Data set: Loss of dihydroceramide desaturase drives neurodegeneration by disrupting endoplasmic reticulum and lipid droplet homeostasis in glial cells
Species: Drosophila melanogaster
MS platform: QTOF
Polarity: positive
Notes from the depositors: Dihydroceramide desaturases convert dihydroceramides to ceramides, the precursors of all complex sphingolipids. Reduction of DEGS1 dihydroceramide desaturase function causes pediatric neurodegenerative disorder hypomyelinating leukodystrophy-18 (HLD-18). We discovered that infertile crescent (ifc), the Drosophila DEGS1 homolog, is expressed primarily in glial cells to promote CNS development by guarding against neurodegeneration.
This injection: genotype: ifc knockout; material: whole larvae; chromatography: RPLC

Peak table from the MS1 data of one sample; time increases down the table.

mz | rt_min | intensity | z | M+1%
679.431 | 19.67 | 2.1e3 | 1 | 48
274.156 | 19.80 | 3.6e3 | - | -
288.922 | 19.80 | 1.8e3 | - | -
570.458 | 19.80 | 1.3e3 | - | -
261.131 | 19.80 | 1.3e3 | - | -
122.054 | 19.81 | 2.2e3 | - | -
94.040 | 19.81 | 1.3e3 | - | -
403.234 | 19.82 | 1.3e3 | - | -
453.229 | 19.84 | 1.6e3 | - | -
211.193 | 19.92 | 1.2e3 | - | -
226.952 | 20.02 | 2.7e3 | - | -
82.945 | 20.02 | 1.2e3 | - | -
745.595 | 20.02 | 1.6e3 | - | -
628.551 | 20.09 | 2.1e3 | - | -
633.507 | 20.09 | 1.5e3 | - | -
364.233 | 20.09 | 1.2e3 | - | -
771.612 | 20.11 | 1.6e3 | - | -
593.598 | 20.14 | 7.6e3 | 1 | 40
615.580 | 20.14 | 3.1e3 | 1 | 51
651.650 | 20.15 | 1.2e3 | - | -
680.702 | 20.16 | 4.9e3 | 1 | 46
766.654 | 20.16 | 1.3e3 | - | -
738.660 | 20.16 | 2.4e3 | 1 | 51
724.644 | 20.17 | 1.8e3 | 1 | 52
659.522 | 20.18 | 8.4e3 | 1 | 44
675.496 | 20.18 | 5.4e3 | 1 | 49
797.626 | 20.18 | 1.6e3 | 1 | 47
685.538 | 20.21 | 1.5e3 | - | -
792.671 | 20.21 | 1.4e3 | - | -
681.584 | 20.21 | 1.4e3 | - | -
680.583 | 20.24 | 1.8e3 | - | -
784.666 | 20.31 | 1.3e3 | - | -
82.913 | 20.32 | 1.4e3 | - | -
619.527 | 20.33 | 7.5e3 | 1 | 42
635.501 | 20.33 | 3.2e3 | 1 | 44
614.572 | 20.33 | 1.8e3 | - | -
579.534 | 20.35 | 1.6e3 | - | -
758.221 | 20.40 | 7.0e3 | 1 | 73
645.543 | 20.40 | 1.7e3 | 1 | 55
549.415 | 20.40 | 1.3e3 | - | -
439.214 | 20.41 | 1.5e3 | - | -
129.102 | 20.44 | 1.5e3 | - | -
624.629 | 20.45 | 5.2e3 | 1 | 47
699.255 | 20.46 | 1.4e3 | - | -
906.848 | 20.46 | 1.2e3 | - | -
123.090 | 20.46 | 1.8e3 | - | -
698.255 | 20.49 | 1.9e3 | - | -
570.458 | 20.51 | 1.3e3 | - | -
217.105 | 20.51 | 1.3e3 | - | -
945.808 | 20.55 | 2.0e3 | - | -
841.689 | 20.56 | 1.6e3 | - | -
946.812 | 20.58 | 1.4e3 | - | -
656.583 | 20.60 | 3.8e3 | 1 | 45
230.064 | 20.60 | 1.2e3 | - | -
661.538 | 20.60 | 3.2e3 | - | -
677.512 | 20.61 | 1.9e3 | - | -
740.676 | 20.61 | 1.3e3 | - | -
662.541 | 20.63 | 1.6e3 | - | -
149.023 | 20.64 | 1.4e3 | - | -
109.075 | 20.65 | 1.3e3 | - | -
413.266 | 20.67 | 1.3e3 | - | -
123.090 | 20.70 | 2.1e3 | - | -
760.863 | 20.70 | 2.1e3 | 1 | 76
114.091 | 20.75 | 1.3e3 | - | -
226.213 | 20.75 | 1.4e3 | - | -
81.913 | 20.78 | 1.3e3 | - | -
682.598 | 20.83 | 5.1e3 | 1 | 54
687.553 | 20.83 | 4.5e3 | 1 | 50
703.527 | 20.83 | 3.1e3 | - | -
766.691 | 20.84 | 1.7e3 | - | -
704.529 | 20.85 | 1.6e3 | - | -
677.512 | 20.85 | 1.4e3 | - | -
657.586 | 20.86 | 1.8e3 | - | -
744.592 | 20.87 | 5.0e3 | 1 | 60
749.547 | 20.87 | 4.9e3 | - | -
765.522 | 20.87 | 2.5e3 | 1 | 63
727.565 | 20.87 | 1.7e3 | 1 | 66
771.604 | 20.88 | 1.4e3 | - | -
713.569 | 20.93 | 6.2e3 | 1 | 49
729.544 | 20.94 | 3.5e3 | 1 | 65
708.613 | 20.95 | 7.0e3 | 1 | 58
792.707 | 20.95 | 2.4e3 | 1 | 52
778.691 | 20.95 | 1.3e3 | 1 | 57
551.388 | 20.99 | 7.7e3 | 1 | 50
739.584 | 21.02 | 3.8e3 | - | -
734.629 | 21.03 | 4.0e3 | 1 | 55
755.560 | 21.04 | 2.6e3 | - | -
740.588 | 21.04 | 2.1e3 | - | -
663.532 | 21.06 | 2.7e3 | 1 | 54
642.603 | 21.06 | 2.4e3 | 1 | 44
607.566 | 21.06 | 1.5e3 | - | -
647.560 | 21.07 | 7.0e3 | 1 | 49
833.240 | 21.08 | 2.5e3 | - | -
832.240 | 21.09 | 2.9e3 | - | -
772.273 | 21.09 | 2.3e3 | 1 | 73
490.337 | 21.09 | 1.2e3 | - | -
834.239 | 21.09 | 2.1e3 | 1 | 74
82.913 | 21.12 | 1.2e3 | - | -
814.671 | 21.13 | 1.6e3 | 1 | 67
835.600 | 21.13 | 1.3e3 | - | -
911.731 | 21.14 | 1.4e3 | - | -
819.626 | 21.14 | 1.5e3 | - | -
114.091 | 21.15 | 1.3e3 | - | -
701.569 | 21.17 | 1.3e3 | 1 | 70
788.894 | 21.23 | 7.5e3 | 1 | 62
732.617 | 21.24 | 1.4e3 | - | -
906.257 | 21.26 | 1.3e3 | 1 | 83
146.164 | 21.28 | 1.4e3 | - | -
114.091 | 21.28 | 1.3e3 | - | -
737.559 | 21.29 | 1.8e3 | - | -
438.379 | 21.29 | 1.5e3 | - | -
705.542 | 21.29 | 5.0e3 | 1 | 55
754.691 | 21.29 | 2.7e3 | 1 | 48
786.700 | 21.30 | 1.9e3 | 1 | 65
93.037 | 21.30 | 1.9e3 | - | -
768.706 | 21.31 | 3.7e3 | 1 | 60
129.102 | 21.31 | 1.2e3 | - | -
800.715 | 21.32 | 3.8e3 | 1 | 57
721.576 | 21.32 | 3.1e3 | 1 | 46
699.595 | 21.32 | 2.7e3 | 1 | 46
149.023 | 21.35 | 1.2e3 | - | -
349.180 | 21.36 | 1.4e3 | - | -
794.723 | 21.37 | 5.5e3 | 1 | 63
780.707 | 21.37 | 3.7e3 | 1 | 58
751.654 | 21.37 | 1.7e3 | 1 | 74
766.690 | 21.49 | 1.6e3 | - | -
738.651 | 21.51 | 2.8e3 | 1 | 24
82.914 | 21.51 | 1.4e3 | - | -
820.738 | 21.56 | 5.2e3 | 1 | 63
806.723 | 21.56 | 3.2e3 | 1 | 66
757.574 | 21.57 | 8.1e3 | 1 | 57
778.681 | 21.57 | 1.4e3 | - | -
792.707 | 21.57 | 1.3e3 | 1 | 56
777.671 | 21.58 | 1.4e3 | - | -
832.738 | 21.59 | 1.6e3 | - | -
762.660 | 21.61 | 7.3e3 | 1 | 67
846.292 | 21.61 | 2.2e3 | - | -
848.291 | 21.61 | 1.8e3 | 1 | 74
906.259 | 21.61 | 1.8e3 | - | -
907.259 | 21.61 | 1.7e3 | - | -
703.583 | 21.61 | 1.4e3 | - | -
783.590 | 21.62 | 4.5e3 | 1 | 46
847.293 | 21.62 | 2.0e3 | - | -
698.630 | 21.62 | 1.7e3 | - | -
767.615 | 21.63 | 7.0e3 | 1 | 53
846.754 | 21.63 | 2.3e3 | 1 | 64
216.923 | 21.63 | 1.6e3 | - | -
833.742 | 21.63 | 1.3e3 | - | -
908.257 | 21.63 | 1.3e3 | 1 | 62
158.964 | 21.66 | 1.6e3 | - | -
745.577 | 21.66 | 1.4e3 | - | -
724.645 | 21.67 | 2.7e3 | 1 | 56
729.599 | 21.67 | 2.5e3 | 1 | 47
438.378 | 21.72 | 1.3e3 | - | -
160.180 | 21.73 | 1.3e3 | - | -
982.277 | 21.80 | 1.3e3 | - | -
666.676 | 21.80 | 1.2e3 | - | -
750.660 | 21.81 | 1.6e3 | - | -
980.277 | 21.82 | 1.4e3 | 1 | 85
755.615 | 21.82 | 1.3e3 | - | -
735.625 | 21.87 | 1.3e3 | - | -
754.685 | 21.88 | 1.4e3 | - | -
733.574 | 21.89 | 6.9e3 | 1 | 51
812.655 | 21.91 | 1.8e3 | 1 | 50
768.706 | 21.91 | 1.8e3 | 1 | 62
753.672 | 21.91 | 1.5e3 | - | -
782.722 | 21.92 | 5.1e3 | 1 | 56
796.738 | 21.92 | 6.7e3 | 1 | 56
779.686 | 21.95 | 3.1e3 | 1 | 77
794.722 | 21.96 | 3.8e3 | 1 | 51
493.421 | 21.97 | 1.3e3 | - | -
516.333 | 21.97 | 1.2e3 | - | -
820.738 | 21.98 | 2.5e3 | 1 | 80
834.754 | 21.99 | 7.1e3 | 1 | 65
432.282 | 22.00 | 1.3e3 | - | -
805.702 | 22.01 | 2.7e3 | 1 | 79
812.624 | 22.03 | 2.9e3 | - | -
920.311 | 22.04 | 2.5e3 | 1 | 92
860.770 | 22.06 | 2.3e3 | - | -
980.278 | 22.06 | 1.4e3 | 1 | 84
811.621 | 22.07 | 4.9e3 | - | -
874.785 | 22.07 | 3.5e3 | 1 | 78
813.625 | 22.07 | 1.4e3 | - | -
349.215 | 22.09 | 1.7e3 | - | -
861.773 | 22.09 | 1.4e3 | - | -
363.231 | 22.10 | 3.4e3 | - | -
822.666 | 22.16 | 1.6e3 | - | -
727.664 | 22.17 | 1.4e3 | - | -
731.615 | 22.18 | 1.8e3 | - | -
821.663 | 22.19 | 2.7e3 | - | -
726.661 | 22.19 | 2.2e3 | - | -
816.707 | 22.20 | 2.7e3 | 1 | 77
837.637 | 22.20 | 1.4e3 | 1 | 69
757.632 | 22.21 | 3.4e3 | 1 | 53
773.607 | 22.21 | 1.5e3 | 1 | 71
752.676 | 22.22 | 3.8e3 | 1 | 61
836.764 | 22.22 | 1.6e3 | 1 | 52
549.416 | 22.24 | 1.3e3 | - | -
778.691 | 22.26 | 2.2e3 | 1 | 66
783.646 | 22.26 | 1.8e3 | - | -
